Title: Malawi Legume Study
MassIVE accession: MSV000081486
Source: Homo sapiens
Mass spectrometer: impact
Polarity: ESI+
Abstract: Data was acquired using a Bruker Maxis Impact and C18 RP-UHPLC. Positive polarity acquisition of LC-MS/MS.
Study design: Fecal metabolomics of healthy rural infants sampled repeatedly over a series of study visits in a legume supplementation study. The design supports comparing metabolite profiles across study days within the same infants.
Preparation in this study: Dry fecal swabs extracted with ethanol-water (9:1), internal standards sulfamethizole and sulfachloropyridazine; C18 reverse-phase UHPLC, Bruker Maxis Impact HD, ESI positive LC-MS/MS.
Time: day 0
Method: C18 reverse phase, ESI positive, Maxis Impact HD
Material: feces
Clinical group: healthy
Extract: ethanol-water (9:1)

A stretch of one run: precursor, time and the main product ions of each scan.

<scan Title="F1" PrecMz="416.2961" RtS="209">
<MZ>85.0357 135.1205 181.1254 284.1293 294.1351 298.0971 365.9058 405.7834 414.1912 416.3021</MZ>
<ab>9 7 10 7 17 7 7 8 8 100</ab>
</scan>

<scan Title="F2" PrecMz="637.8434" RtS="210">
<MZ>120.0889 186.1715 213.1634 216.0930 226.1253 229.1573 330.1367 468.2502 545.3093 583.3102</MZ>
<ab>10 6 8 6 17 100 7 7 14 31</ab>
</scan>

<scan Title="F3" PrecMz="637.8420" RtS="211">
<MZ>86.1012 185.1644 229.1571 230.1578 480.2216 523.7654 545.3113 546.3132 583.3157 629.3529</MZ>
<ab>9 11 100 11 8 7 21 9 16 7</ab>
</scan>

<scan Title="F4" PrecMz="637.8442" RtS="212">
<MZ>86.0996 120.0878 213.1595 229.1560 230.1566 341.2216 545.3074 583.3146 584.3063 610.6703</MZ>
<ab>31 17 24 100 24 15 24 26 21 15</ab>
</scan>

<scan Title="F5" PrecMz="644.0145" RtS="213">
<MZ>124.0849 177.0589 226.1253 261.0445 297.1906 525.3279 591.2241 603.0397 641.0054 644.0112</MZ>
<ab>8 8 9 8 8 9 9 10 20 100</ab>
</scan>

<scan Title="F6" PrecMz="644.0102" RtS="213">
<MZ>103.0151 358.0979 488.2656 525.3174 601.9767 602.0270 641.0140 641.2422 641.5071 644.0137</MZ>
<ab>12 8 8 9 8 10 13 9 12 100</ab>
</scan>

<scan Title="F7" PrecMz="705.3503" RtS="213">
<MZ>167.1173 208.0968 361.1571 577.3110 580.2740 644.0131 645.0002 659.2708 675.2947 705.3498</MZ>
<ab>13 17 13 13 16 100 13 14 24 39</ab>
</scan>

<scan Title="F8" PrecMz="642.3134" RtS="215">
<MZ>327.1946 343.1637 359.2294 385.1870 388.9023 449.1982 496.7890 602.0256 639.3013 642.3153</MZ>
<ab>9 9 7 8 9 9 10 14 10 100</ab>
</scan>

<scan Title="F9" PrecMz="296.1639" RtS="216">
<MZ>123.0703 124.0797 125.0853 126.0914 211.1262 225.1369 269.1288 270.1278 287.1561 296.1611</MZ>
<ab>16 100 98 19 31 13 12 15 13 52</ab>
</scan>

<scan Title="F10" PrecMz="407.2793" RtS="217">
<MZ>157.1073 203.1094 252.1901 335.2326 339.2197 353.2512 354.2542 371.2614 372.2336 389.2729</MZ>
<ab>22 13 13 24 13 100 23 48 14 23</ab>
</scan>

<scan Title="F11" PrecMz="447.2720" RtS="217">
<MZ>305.0702 428.1419 429.1389 429.3016 430.1503 431.1962 431.3387 445.1620 445.2691 447.2734</MZ>
<ab>8 47 12 13 10 7 7 23 7 100</ab>
</scan>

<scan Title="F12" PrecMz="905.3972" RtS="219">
<MZ>148.0533 506.1864 515.2077 584.0942 597.2235 611.2836 622.0535 647.5071 728.3348 905.3997</MZ>
<ab>12 11 11 11 13 11 11 15 13 100</ab>
</scan>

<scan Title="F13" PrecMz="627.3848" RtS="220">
<MZ>159.0934 187.0938 300.1733 399.1209 457.4156 506.2090 542.0236 622.0167 624.0281 625.0355</MZ>
<ab>15 10 11 11 9 10 16 13 100 13</ab>
</scan>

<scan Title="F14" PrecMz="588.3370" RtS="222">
<MZ>164.0732 180.1036 211.1264 343.1665 344.1702 466.2350 467.2411</MZ>
<ab>3 2 3 100 15 5 3</ab>
</scan>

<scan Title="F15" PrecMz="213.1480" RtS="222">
<MZ>84.9646 125.9784 144.0006 162.0031 181.9949 182.0956 196.1364 201.1112 206.9422 213.1490</MZ>
<ab>15 12 10 12 5 10 6 13 6 100</ab>
</scan>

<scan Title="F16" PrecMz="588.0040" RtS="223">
<MZ>164.0749 180.1031 211.1252 225.1391 343.1663 344.1690 466.2309 467.2380</MZ>
<ab>3 2 5 3 100 15 3 3</ab>
</scan>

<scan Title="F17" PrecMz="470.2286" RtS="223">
<MZ>120.0867 269.2037 345.1443 347.1111 355.2638 394.9685 422.3005 436.8144 468.3148 470.2272</MZ>
<ab>23 12 100 40 12 14 19 11 68 15</ab>
</scan>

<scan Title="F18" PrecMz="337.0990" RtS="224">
<MZ>85.0320 124.0779 125.0863 126.0964 180.1113 209.0967 315.6577 324.1471 335.1837 337.1039</MZ>
<ab>5 9 8 7 5 5 5 20 5 100</ab>
</scan>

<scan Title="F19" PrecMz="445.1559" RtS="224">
<MZ>154.0655 269.0804 339.0887 373.7456 402.2333 428.0773 428.1379 429.1427 442.2524 443.0588</MZ>
<ab>11 19 14 12 11 11 100 27 13 11</ab>
</scan>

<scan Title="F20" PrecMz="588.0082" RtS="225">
<MZ>136.0793 164.0733 211.1248 269.1309 343.1660 344.1688 466.2313 467.2407</MZ>
<ab>3 4 4 3 100 15 4 4</ab>
</scan>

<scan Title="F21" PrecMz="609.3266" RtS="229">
<MZ>180.1020 301.1564 302.1609 303.1704 304.1812 484.2458 485.2419 522.2422 607.3138 609.3228</MZ>
<ab>52 22 20 100 17 42 25 15 20 56</ab>
</scan>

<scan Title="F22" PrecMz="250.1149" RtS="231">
<MZ>134.0594 136.0640 165.0216 182.0525 183.0570 205.1018 218.1145 223.1179 232.1235 250.1128</MZ>
<ab>8 4 10 75 10 4 6 5 12 100</ab>
</scan>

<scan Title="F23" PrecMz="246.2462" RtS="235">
<MZ>83.0933 107.0916 197.0128 202.2190 205.9624 221.0367 228.2319 229.2404 238.1540 246.2447</MZ>
<ab>6 5 8 6 9 6 7 11 8 100</ab>
</scan>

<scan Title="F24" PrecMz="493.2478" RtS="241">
<MZ>151.9073 356.2733 374.2807 411.2193 447.2401 465.2494 466.2558 483.2579 490.7212 491.3378</MZ>
<ab>16 20 19 14 15 100 34 14 16 28</ab>
</scan>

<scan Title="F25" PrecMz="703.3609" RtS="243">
<MZ>215.1270 226.1200 228.1396 229.1541 243.1187 343.1701 355.1583 426.2351 644.0089 674.3184</MZ>
<ab>23 17 12 100 15 13 13 19 63 14</ab>
</scan>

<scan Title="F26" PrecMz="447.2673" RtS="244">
<MZ>159.1223 161.0951 239.1816 293.0828 393.2877 424.1721 428.1352 429.1358 445.1591 447.2731</MZ>
<ab>17 11 13 15 12 13 77 15 40 100</ab>
</scan>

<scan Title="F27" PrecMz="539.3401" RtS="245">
<MZ>130.0514 209.1340 230.1068 337.2547 484.3058 485.3116 502.3208 503.3212 520.3217 521.3362</MZ>
<ab>16 32 15 59 100 27 55 26 36 22</ab>
</scan>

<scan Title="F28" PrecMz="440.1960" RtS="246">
<MZ>112.0630 125.0902 145.0329 177.0576 185.1358 235.8578 265.1591 307.0940 325.1058 381.2402</MZ>
<ab>6 11 17 100 6 8 6 13 15 8</ab>
</scan>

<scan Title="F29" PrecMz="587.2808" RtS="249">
<MZ>343.1650 344.1716 346.1958 348.2068 393.2059 421.2324 462.1988 464.2186 465.2292 466.2371</MZ>
<ab>100 16 28 21 13 13 15 32 29 26</ab>
</scan>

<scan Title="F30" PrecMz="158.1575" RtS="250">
<MZ>102.0961 112.9791 125.0051 140.0717 143.0688 158.1577</MZ>
<ab>13 3 4 2 3 100</ab>
</scan>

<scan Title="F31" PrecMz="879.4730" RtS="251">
<MZ>173.1331 250.1343 338.9984 434.2080 507.2343 631.3162 632.3169 671.5920 877.4409 879.4605</MZ>
<ab>11 12 11 14 22 84 39 11 15 100</ab>
</scan>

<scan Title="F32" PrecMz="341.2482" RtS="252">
<MZ>95.0922 145.9704 147.1217 163.0761 172.1290 206.8946 259.1702 288.1281 294.0061 341.2526</MZ>
<ab>8 10 10 14 9 10 9 10 9 100</ab>
</scan>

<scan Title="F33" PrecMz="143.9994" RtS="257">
<MZ>84.0456 84.9645 92.0200 97.9965 100.1139 119.0164 122.0219 125.9942 134.0170</MZ>
<ab>12 28 11 8 6 8 100 9 9</ab>
</scan>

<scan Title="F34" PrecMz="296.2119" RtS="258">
<MZ>121.1048 159.1222 222.9449 240.1336 248.0593 248.9939 252.1482 262.1778 287.1475 296.2125</MZ>
<ab>8 7 6 7 6 6 11 6 12 100</ab>
</scan>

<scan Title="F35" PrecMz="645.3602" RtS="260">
<MZ>233.1175 339.3279 342.1639 360.1419 485.7479 542.2661 587.3424 629.6840 642.0812 645.3599</MZ>
<ab>5 5 6 5 7 6 6 5 7 100</ab>
</scan>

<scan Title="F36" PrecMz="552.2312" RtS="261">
<MZ>201.1647 395.2220 413.2365 431.2533 493.1843 511.2001 512.2095 529.2153 530.2220 545.6246</MZ>
<ab>11 23 41 20 36 42 17 100 20 14</ab>
</scan>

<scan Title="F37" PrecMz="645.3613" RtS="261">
<MZ>110.1114 121.0238 151.1527 191.1120 301.1566 301.3454 392.1207 561.2958 642.2875 645.3632</MZ>
<ab>8 9 8 10 11 8 9 8 12 100</ab>
</scan>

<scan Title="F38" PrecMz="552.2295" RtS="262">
<MZ>395.2168 396.2271 413.2362 414.2429 431.1823 493.1913 494.1959 511.2009 529.2134 530.2073</MZ>
<ab>15 16 56 17 17 56 16 60 100 35</ab>
</scan>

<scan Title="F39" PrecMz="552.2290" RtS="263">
<MZ>395.2260 413.2366 414.2372 431.2481 432.2381 449.2592 493.2000 511.1982 529.2169 530.2153</MZ>
<ab>38 43 11 12 9 9 21 26 100 22</ab>
</scan>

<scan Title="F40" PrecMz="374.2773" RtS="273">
<MZ>145.1043 159.1204 199.1502 213.1662 239.1809 245.1556 254.2045 355.2637 356.2675 374.2780</MZ>
<ab>6 5 5 7 10 7 6 100 27 9</ab>
</scan>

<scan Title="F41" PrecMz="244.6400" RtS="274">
<MZ>81.0767 107.0910 177.0885 197.1008 215.1260 224.1277 225.1352 233.1328 242.1073 242.1378</MZ>
<ab>6 7 7 6 8 35 7 55 6 100</ab>
</scan>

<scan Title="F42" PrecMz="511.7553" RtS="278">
<MZ>142.0291 279.0391 425.0950 481.0842 491.2433 491.7396 500.2482 500.7464 501.2495 501.7523</MZ>
<ab>9 10 8 10 7 10 100 35 20 9</ab>
</scan>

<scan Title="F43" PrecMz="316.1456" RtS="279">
<MZ>138.0936 149.0621 178.0573 180.1042 181.1072 222.0464 240.0586 255.1688 258.0667 303.1703</MZ>
<ab>15 19 11 100 14 25 41 12 26 38</ab>
</scan>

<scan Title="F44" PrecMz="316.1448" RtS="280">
<MZ>124.0806 149.0630 166.0874 180.1043 181.1035 204.0356 222.0458 240.0546 303.1696 304.1700</MZ>
<ab>10 17 9 100 9 11 14 27 32 9</ab>
</scan>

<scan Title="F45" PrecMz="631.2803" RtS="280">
<MZ>180.1025 240.0645 347.1253 365.1414 366.1487 377.1478 401.1271 508.2124 509.2145 631.2784</MZ>
<ab>14 10 49 49 10 12 16 14 10 100</ab>
</scan>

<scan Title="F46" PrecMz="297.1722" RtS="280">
<MZ>120.0854 124.0764 125.0882 126.0953 131.0773 154.0789 166.0894 180.1040 211.1243 235.1298</MZ>
<ab>20 17 21 45 38 68 100 78 16 27</ab>
</scan>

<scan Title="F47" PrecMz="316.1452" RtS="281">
<MZ>120.0848 121.0910 149.0643 152.0441 153.0244 180.1060 181.1091 240.0581 258.0677 303.1687</MZ>
<ab>15 8 8 10 7 100 12 20 8 19</ab>
</scan>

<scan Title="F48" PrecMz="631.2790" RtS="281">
<MZ>222.0386 254.0720 347.1305 365.1394 377.1423 401.1328 506.1926 508.2196 629.2520 631.2877</MZ>
<ab>11 13 44 33 17 20 15 12 12 100</ab>
</scan>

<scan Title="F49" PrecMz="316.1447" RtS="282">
<MZ>105.0342 124.0782 149.0630 180.1033 181.1095 222.0475 240.0570 258.0669 281.2602 303.1696</MZ>
<ab>7 15 33 100 15 14 17 6 7 35</ab>
</scan>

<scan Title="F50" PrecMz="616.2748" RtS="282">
<MZ>154.9334 202.0852 213.9672 245.9391 247.9370 313.1530 413.2331 493.1945 511.2003 540.0059</MZ>
<ab>31 33 31 48 33 61 53 39 100 32</ab>
</scan>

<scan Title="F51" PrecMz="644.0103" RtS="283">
<MZ>147.1235 216.1297 303.0726 354.1552 357.2803 501.7123 522.2510 540.0306 629.2483 641.0125</MZ>
<ab>50 44 41 45 46 42 41 41 47 100</ab>
</scan>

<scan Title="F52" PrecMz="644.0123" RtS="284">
<MZ>233.1489 274.9458 320.1232 321.2574 345.1400 385.2018 409.1692 471.3705 641.3430 644.0137</MZ>
<ab>9 12 10 9 9 9 11 10 11 100</ab>
</scan>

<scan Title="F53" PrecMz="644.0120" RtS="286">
<MZ>239.1659 260.0555 296.2345 357.2734 377.6895 431.1034 465.3202 602.0316 641.5052 644.0103</MZ>
<ab>13 9 10 19 10 10 10 14 14 100</ab>
</scan>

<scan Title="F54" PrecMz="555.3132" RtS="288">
<MZ>85.0326 119.0686 142.9404 144.1021 165.1353 214.9301 274.1284 486.3155 553.2944 555.3119</MZ>
<ab>18 9 22 9 10 11 12 9 20 100</ab>
</scan>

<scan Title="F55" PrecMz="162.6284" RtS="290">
<MZ>107.0900 119.0656 123.8618 127.0855 131.0611 136.0968 139.9834 147.0986 148.9742 159.0973</MZ>
<ab>65 71 67 80 86 100 53 49 71 67</ab>
</scan>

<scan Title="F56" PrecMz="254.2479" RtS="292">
<MZ>174.0115 190.0283 193.0457 203.0301 204.0219 224.2382 227.1240 236.2432 237.1569 254.2511</MZ>
<ab>8 9 8 8 13 15 10 9 9 100</ab>
</scan>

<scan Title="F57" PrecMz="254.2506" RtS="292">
<MZ>123.1227 142.0240 184.0309 205.1154 212.0345 214.0355 228.0481 244.1530 245.0624 254.2516</MZ>
<ab>7 10 7 9 7 7 11 14 9 100</ab>
</scan>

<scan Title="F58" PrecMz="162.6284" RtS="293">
<MZ>122.0991 127.0841 132.0325 139.0534 141.1129 147.0941 148.0895 149.1101 150.1393 160.9953</MZ>
<ab>29 40 31 30 34 100 31 31 34 34</ab>
</scan>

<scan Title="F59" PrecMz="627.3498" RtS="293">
<MZ>145.1036 338.7604 445.3160 457.9891 479.9963 560.0179 623.0225 624.0349 625.0396 627.3518</MZ>
<ab>6 5 5 9 5 6 9 74 6 100</ab>
</scan>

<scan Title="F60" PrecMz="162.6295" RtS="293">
<MZ>120.0825 122.0988 127.0779 135.0117 147.0375 147.0737 150.0498</MZ>
<ab>79 64 64 64 60 90 100</ab>
</scan>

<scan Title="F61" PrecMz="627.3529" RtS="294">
<MZ>185.1333 243.9500 317.0732 445.3130 516.5698 566.7645 585.2287 623.0204 624.0308 627.3527</MZ>
<ab>12 13 10 20 10 10 10 14 99 100</ab>
</scan>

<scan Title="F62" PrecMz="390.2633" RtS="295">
<MZ>85.0324 141.0731 207.1427 306.9823 331.1915 337.2534 388.2144 388.2426 388.3089 390.2604</MZ>
<ab>29 6 6 4 12 4 5 6 5 100</ab>
</scan>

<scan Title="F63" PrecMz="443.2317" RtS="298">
<MZ>133.1091 209.1886 248.0963 315.1180 362.1521 399.1676 400.1670 428.1374 440.2007 443.2289</MZ>
<ab>9 9 9 9 11 37 22 23 10 100</ab>
</scan>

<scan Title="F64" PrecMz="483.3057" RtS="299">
<MZ>146.9846 162.0909 162.1162 191.1017 391.2202 413.1995 437.2638 449.4730 465.3081 480.3351</MZ>
<ab>11 9 100 9 8 10 8 9 10 8</ab>
</scan>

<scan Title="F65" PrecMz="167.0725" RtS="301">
<MZ>84.9653 85.9688 95.0459 102.9750 124.0886 125.9841 143.9987 149.0601 162.0046 167.0728</MZ>
<ab>100 7 8 21 15 10 20 6 34 15</ab>
</scan>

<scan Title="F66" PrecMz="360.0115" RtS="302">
<MZ>301.1569 339.1379 341.2154 342.1994 343.2004 344.2071 358.1213 358.1767 358.2285 358.2773</MZ>
<ab>5 4 5 22 15 4 4 6 100 7</ab>
</scan>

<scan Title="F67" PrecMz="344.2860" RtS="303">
<MZ>85.0334 137.1346 198.9588 240.1440 273.1316 285.2046 287.1967 299.2024 312.0594 330.0769</MZ>
<ab>100 18 20 18 16 28 17 16 39 24</ab>
</scan>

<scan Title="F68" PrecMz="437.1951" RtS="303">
<MZ>105.0370 159.1210 225.1698 255.1093 294.9828 297.2384 348.3430 360.1377 381.3024 437.1938</MZ>
<ab>1 2 1 2 2 2 1 1 2 100</ab>
</scan>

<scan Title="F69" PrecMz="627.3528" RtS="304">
<MZ>201.1826 245.9431 283.0382 347.1248 486.3368 542.0165 560.0319 624.0375 625.0316 627.3543</MZ>
<ab>8 9 9 9 8 9 12 100 16 45</ab>
</scan>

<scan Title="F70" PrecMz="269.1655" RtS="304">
<MZ>148.0766 187.9896 210.0951 213.2240 224.9435 230.9969 247.9557 254.0984 254.1374 269.1678</MZ>
<ab>39 8 9 8 10 8 8 15 11 100</ab>
</scan>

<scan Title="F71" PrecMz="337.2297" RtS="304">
<MZ>84.0811 125.0387 206.0356 232.8672 245.0816 254.7520 283.1686 291.1200 331.2197 335.1452</MZ>
<ab>78 92 75 83 89 92 86 75 97 100</ab>
</scan>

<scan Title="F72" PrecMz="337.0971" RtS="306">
<MZ>143.9973 173.0939 227.0727 251.0418 266.0806 288.0264 294.6827 295.6954 303.0879 335.2137</MZ>
<ab>54 100 54 62 67 73 56 54 71 56</ab>
</scan>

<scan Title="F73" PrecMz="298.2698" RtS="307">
<MZ>81.0756 95.0885 119.0998 199.1364 232.9310 262.2613 263.2403 264.1157 280.2679 281.2683</MZ>
<ab>22 10 10 9 9 23 15 9 100 21</ab>
</scan>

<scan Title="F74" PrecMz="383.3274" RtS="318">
<MZ>133.1047 135.1223 163.1519 187.1570 189.1640 201.1659 215.1768 257.2224 365.3223 383.3302</MZ>
<ab>6 8 6 7 9 15 8 9 12 100</ab>
</scan>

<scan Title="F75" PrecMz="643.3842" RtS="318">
<MZ>98.9906 201.1300 382.8339 414.9760 518.2756 528.8898 539.2841 640.8268 641.3672 643.3810</MZ>
<ab>18 22 18 17 20 18 21 18 50 100</ab>
</scan>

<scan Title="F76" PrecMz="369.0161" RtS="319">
<MZ>207.8385 235.1264 245.9434 247.9370 268.2661 310.1844 318.1749 340.1784 356.2092 357.2207</MZ>
<ab>10 17 10 14 17 16 9 9 100 21</ab>
</scan>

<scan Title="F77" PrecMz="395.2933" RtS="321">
<MZ>85.0331 127.0422 145.1054 167.1205 187.1511 227.1789 287.1360 302.2283 393.2848 395.2932</MZ>
<ab>25 11 11 11 19 10 10 10 100 58</ab>
</scan>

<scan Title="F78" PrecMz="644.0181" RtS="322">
<MZ>122.8471 165.0981 179.1089 332.1915 404.0962 448.4257 473.1654 588.9819 612.8259 634.4907</MZ>
<ab>71 100 81 74 76 100 76 79 67 76</ab>
</scan>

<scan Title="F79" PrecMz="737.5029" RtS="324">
<MZ>153.0890 185.1580 203.1832 404.9652 415.1788 518.1470 561.2469 693.9718 717.4813 737.5097</MZ>
<ab>7 10 8 7 7 9 6 7 7 100</ab>
</scan>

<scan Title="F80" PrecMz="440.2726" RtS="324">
<MZ>165.1247 235.2131 243.2398 299.1525 299.2581 300.2660 302.1785 357.9311 361.1572 438.3228</MZ>
<ab>12 8 9 12 100 13 9 11 7 31</ab>
</scan>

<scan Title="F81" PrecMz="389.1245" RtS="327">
<MZ>79.0573 85.0324 299.9881 328.0546 328.0933 331.1196 359.0827 360.0863 374.1004 389.1237</MZ>
<ab>13 33 11 11 23 11 13 12 26 100</ab>
</scan>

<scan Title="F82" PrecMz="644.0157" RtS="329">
<MZ>111.1215 112.0123 177.1084 203.1030 213.9680 256.9747 278.9015 384.0753 522.7897 584.8235</MZ>
<ab>75 66 91 73 100 68 68 89 68 73</ab>
</scan>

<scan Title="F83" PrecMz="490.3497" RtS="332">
<MZ>81.0748 136.9250 184.0304 187.1516 396.6875 419.1812 420.1831 487.2975 488.2670 490.3543</MZ>
<ab>15 15 12 13 12 18 12 18 12 100</ab>
</scan>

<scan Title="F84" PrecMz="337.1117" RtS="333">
<MZ>160.1224 215.8778 233.0900 242.1478 249.1131 282.0040 318.1421 335.2263 335.2898 337.1074</MZ>
<ab>5 6 6 9 7 8 5 8 6 100</ab>
</scan>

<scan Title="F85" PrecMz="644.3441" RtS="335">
<MZ>136.9215 154.9339 172.9453 190.9568 195.9603 539.2724 557.2826 558.2955 598.3107 621.3260</MZ>
<ab>30 27 22 35 27 91 100 35 35 26</ab>
</scan>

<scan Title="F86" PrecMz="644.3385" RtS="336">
<MZ>136.9254 154.9357 172.9446 213.9737 539.2727 540.2704 557.2841 558.2925 559.2741 598.3160</MZ>
<ab>23 35 21 33 100 41 85 18 25 45</ab>
</scan>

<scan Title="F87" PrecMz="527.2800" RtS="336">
<MZ>142.0310 142.9424 157.1073 161.1362 175.1525 243.1569 341.3027 508.3108 524.3779 527.2801</MZ>
<ab>27 100 5 6 5 6 16 7 8 9</ab>
</scan>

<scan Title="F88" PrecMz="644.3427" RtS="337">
<MZ>154.9362 172.9456 190.9547 213.9723 539.2746 540.2709 541.2793 557.2802 558.2917 598.3096</MZ>
<ab>32 35 37 42 93 27 27 100 26 29</ab>
</scan>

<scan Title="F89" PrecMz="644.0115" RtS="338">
<MZ>154.9350 172.9453 190.9570 208.9685 521.2605 539.2715 540.2773 557.2791 598.3058 644.0121</MZ>
<ab>34 33 31 24 26 80 50 100 46 68</ab>
</scan>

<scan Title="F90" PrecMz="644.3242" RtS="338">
<MZ>136.9247 154.9341 172.9447 190.9552 213.9734 539.2716 540.2722 557.2844 558.2859 598.3043</MZ>
<ab>40 42 37 39 37 100 29 83 46 46</ab>
</scan>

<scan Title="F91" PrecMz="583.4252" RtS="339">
<MZ>164.9262 208.0608 293.1764 294.1846 311.1915 312.1936 329.2031 330.2028 347.2110 583.4247</MZ>
<ab>7 17 8 7 54 10 100 9 36 57</ab>
</scan>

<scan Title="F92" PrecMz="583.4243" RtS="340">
<MZ>164.9212 208.0576 311.1906 312.1917 329.2007 330.2011 347.2106 446.2794 558.2752 583.4227</MZ>
<ab>24 16 30 21 70 14 48 12 13 100</ab>
</scan>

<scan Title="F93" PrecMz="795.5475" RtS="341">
<MZ>81.0771 142.9437 224.0636 241.2030 367.3389 382.8935 409.1725 733.1412 792.7097 795.5453</MZ>
<ab>4 5 4 4 5 4 4 4 4 100</ab>
</scan>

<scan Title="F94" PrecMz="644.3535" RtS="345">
<MZ>136.9274 154.9364 172.9451 213.9705 539.2720 540.2679 557.2820 558.2824 598.3193 616.3157</MZ>
<ab>29 27 57 21 100 35 95 28 34 23</ab>
</scan>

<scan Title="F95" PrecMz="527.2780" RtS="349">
<MZ>88.0459 142.0300 142.9415 144.9371 160.9526 341.3128 342.3134 381.1741 508.2973 527.2832</MZ>
<ab>9 9 100 6 6 20 11 7 8 10</ab>
</scan>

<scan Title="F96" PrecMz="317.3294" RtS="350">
<MZ>95.0905 98.9907 118.0295 131.0055 149.0636 184.0507 186.0442 268.3064 298.3128 317.3275</MZ>
<ab>40 21 17 28 32 91 18 17 100 69</ab>
</scan>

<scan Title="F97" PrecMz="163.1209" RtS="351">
<MZ>106.0717 120.0492 120.0858 121.0908 127.0758 141.0913 148.0820 149.1219 150.9006 163.1208</MZ>
<ab>3 7 3 15 4 44 7 15 4 100</ab>
</scan>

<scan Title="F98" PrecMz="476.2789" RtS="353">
<MZ>107.0836 160.0457 165.0977 228.9825 339.2878 415.2523 433.2447 434.2398 473.3446 476.2810</MZ>
<ab>11 10 14 10 11 9 16 10 12 100</ab>
</scan>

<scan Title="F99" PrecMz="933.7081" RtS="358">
<MZ>243.0920 319.1961 337.2067 338.2102 355.2166 356.2201 373.2310 635.4554 636.4590 637.4681</MZ>
<ab>9 9 50 13 98 22 13 100 38 7</ab>
</scan>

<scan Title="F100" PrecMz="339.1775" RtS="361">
<MZ>168.0919 185.0157 186.1269 247.1271 296.1636 312.2454 322.2837 337.1104 337.3176 339.1771</MZ>
<ab>8 8 8 8 8 10 10 53 16 100</ab>
</scan>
